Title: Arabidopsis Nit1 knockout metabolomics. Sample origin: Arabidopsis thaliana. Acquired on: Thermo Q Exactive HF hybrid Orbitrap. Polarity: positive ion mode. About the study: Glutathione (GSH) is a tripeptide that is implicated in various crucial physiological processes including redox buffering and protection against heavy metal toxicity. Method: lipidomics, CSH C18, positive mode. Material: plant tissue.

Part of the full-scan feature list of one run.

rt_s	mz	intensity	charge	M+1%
139	991.5562	5.7e5	-	-
139	337.2015	5.7e5	1	25
139	523.2467	5.1e5	1	36
140	814.5240	1.2e6	1	48
140	420.3324	6.0e5	1	27
141	301.1413	2.3e6	1	18
141	1064.0956	8.9e5	2	68
142	1063.8451	7.3e5	2	126
142	312.3629	1.4e6	1	22
143	702.4719	9.3e5	1	41
144	181.1225	4.0e6	1	11
144	599.4105	2.6e6	-	-
144	617.4208	1.9e6	-	-
144	563.2663	1.1e6	1	37
144	681.3672	9.7e5	1	41
144	799.4616	8.1e5	-	-
144	923.6168	7.3e5	2	152
144	150.3534	6.7e5	-	-
144	851.4777	5.7e5	-	-
144	691.3952	5.2e5	1	44
144	639.3789	4.8e5	1	60
144	141.0006	3.5e6	-	-
144	360.3476	1.9e6	1	28
144	424.2639	1.7e6	1	31
144	315.2898	1.3e6	1	17
144	283.2059	1.3e6	2	37
144	337.2716	8.1e5	1	17
144	332.3162	7.2e5	1	22
144	354.3372	6.4e5	-	-
144	265.2528	8.9e5	1	24
145	772.4768	1.9e6	1	45
145	794.4593	6.4e5	1	37
145	822.4906	1.8e6	1	48
146	497.3631	1.2e6	1	36
146	453.3557	1.1e6	1	26
146	413.3631	1.0e6	1	25
147	433.3107	6.7e5	1	31
147	415.3001	2.5e6	1	30
148	284.3315	1.4e6	1	24
148	358.3322	1.1e6	1	26
148	572.3597	5.6e5	1	40
148	660.4248	5.4e5	1	32
148	430.3897	4.0e6	1	27
148	313.2741	1.6e6	1	21
148	330.3007	1.1e6	1	24
149	680.4875	3.7e6	1	35
150	682.3649	8.2e5	1	37
151	758.4615	2.1e6	1	49
151	654.3330	1.3e6	1	37
151	354.3372	1.1e6	1	28
151	513.3582	2.2e6	1	34
152	565.4049	1.4e6	1	47
152	181.1225	9.0e5	1	10
152	535.3402	8.1e5	1	40
152	848.5065	9.9e5	1	46
153	234.2220	5.5e5	-	-
154	270.2796	7.7e5	1	21
155	558.3437	8.3e5	1	37
155	483.2250	6.1e5	1	23
155	481.3684	9.9e5	1	36
155	415.2372	6.4e5	1	25
155	521.3608	4.9e5	1	30
155	331.2847	4.3e6	1	21
155	348.3114	3.0e6	1	22
155	313.2741	1.2e6	1	19
155	802.5240	7.5e5	1	43
155	421.2546	6.3e5	1	22
155	421.3470	5.4e5	1	37
156	660.4222	2.9e6	1	36
156	682.4038	1.0e6	1	37
156	593.2767	8.9e5	1	41
156	683.5448	8.6e5	1	39
157	674.4639	4.0e6	1	41
158	702.4962	1.0e6	1	46
158	695.3929	9.0e5	1	39
158	639.4041	8.2e5	1	56
158	285.2217	8.1e5	1	23
158	150.3535	7.5e5	-	-
158	600.4177	4.1e6	-	-
158	828.4410	8.8e5	1	38
158	156.1134	7.5e5	-	-
159	806.4590	2.0e6	1	41
159	696.4824	1.2e6	1	46
160	484.3065	4.3e6	1	33
160	554.3850	7.2e5	1	33
160	429.3482	6.5e5	1	32
161	163.1331	1.5e6	-	-
162	282.2220	8.5e5	1	23
163	419.2775	5.4e5	1	25
163	467.2800	3.0e6	1	31
163	512.3381	2.6e6	1	31
163	319.1910	1.6e6	1	18
163	489.2619	1.2e6	1	34
164	503.2567	3.0e6	1	34
165	548.3150	2.1e6	1	31
165	790.5245	7.3e5	1	55
165	666.4354	5.4e5	1	44
165	590.3618	5.1e5	1	38
165	623.4082	2.2e6	1	48
165	565.4050	7.8e5	1	47
165	664.4566	5.0e5	1	38
165	654.4355	4.5e6	1	37
165	676.4177	1.3e6	1	40
165	646.4847	9.7e5	1	40
165	131.1626	6.5e5	-	-
165	698.3996	6.0e5	1	43
166	270.2797	4.9e5	-	-
166	379.2825	5.7e5	1	22
168	678.4719	6.8e5	1	44
170	599.4106	4.0e6	-	-
170	770.4592	9.6e5	1	48
170	473.4322	7.0e5	1	28
170	227.2121	6.6e5	-	-
170	408.3091	3.9e6	1	24
170	748.4772	3.7e6	1	43
170	226.1805	3.5e6	1	13
170	270.2432	2.4e6	1	16
170	244.1912	8.8e5	1	13
170	430.3645	6.0e5	1	35
170	208.1701	5.1e5	-	-
170	1060.0972	5.0e5	-	-
170	792.4412	4.9e5	1	38
171	572.3598	5.2e5	1	34
172	284.2952	8.9e5	1	19
172	567.4210	8.7e5	1	45
172	379.2825	5.7e5	-	-
173	776.5089	1.2e6	1	36
173	150.3536	5.3e5	-	-
173	467.2800	4.1e6	1	33
173	319.1909	2.5e6	1	20
173	512.3381	2.4e6	1	35
173	489.2620	1.4e6	1	33
173	636.4247	1.2e6	1	38
173	783.4673	5.3e5	1	56
174	824.5458	1.2e6	1	61
175	583.4376	6.8e5	-	-
175	646.4848	5.5e5	1	49
175	796.5214	1.5e6	1	50
175	503.2568	8.1e5	1	34
176	802.5242	1.5e6	1	43
176	760.4775	7.1e5	1	39
177	325.2209	8.4e5	-	-
177	131.1626	7.9e5	-	-
177	302.1450	5.8e5	-	-
177	326.3059	7.4e5	1	22
177	479.3520	4.9e5	-	-
177	439.3578	1.0e6	1	34
177	734.4620	7.6e5	1	36
177	518.3696	6.8e5	1	26
178	283.2635	3.4e6	1	17
178	850.5219	2.9e6	1	44
178	328.3215	9.9e5	1	17
178	300.2901	9.4e5	-	-
178	467.2798	9.3e5	1	25
178	544.3643	9.0e5	1	35
178	600.4176	4.2e6	-	-
178	794.5347	1.9e6	1	45
178	778.5111	1.4e6	1	37
178	181.1225	1.4e6	1	12
178	150.3536	1.3e6	-	-
178	473.4320	1.1e6	1	23
178	150.3575	8.0e5	-	-
178	430.3644	7.8e5	1	29
178	227.2121	7.3e5	-	-
178	491.3526	6.5e5	1	31
178	211.1698	5.9e5	-	-
178	150.6044	5.2e5	-	-
179	226.1805	3.7e6	1	13
179	270.2431	2.8e6	1	16
179	208.1700	7.0e5	-	-
179	193.1590	6.8e5	-	-
179	408.3090	3.6e6	1	26
179	270.2796	5.0e5	-	-
180	1154.0043	3.2e6	3	235
180	975.5661	1.1e6	1	59
180	310.3108	7.4e5	1	17
180	345.3004	3.7e6	1	23
180	362.3270	3.1e6	1	21
180	466.3746	1.0e6	1	22
180	435.2703	9.3e5	1	20
180	711.5760	8.7e5	1	54
180	327.2897	8.1e5	1	23
180	801.4778	3.6e6	1	53
180	796.5211	2.2e6	1	45
180	810.5292	1.8e6	1	49
180	986.6063	1.0e6	1	56
180	429.2528	5.1e5	1	27
181	284.2951	1.6e6	1	22
181	792.5189	1.5e6	1	41
181	991.5616	1.4e6	1	54
181	503.2567	1.0e6	1	39
181	544.3643	1.5e6	1	36
181	527.3373	5.6e5	1	34
182	830.4573	1.6e6	1	50
182	845.5039	7.3e5	1	48
182	214.0994	7.2e5	-	-
182	783.4671	4.5e6	1	50
182	778.5115	8.0e5	-	-
183	324.2174	4.2e6	-	-
183	973.5513	1.7e6	1	60
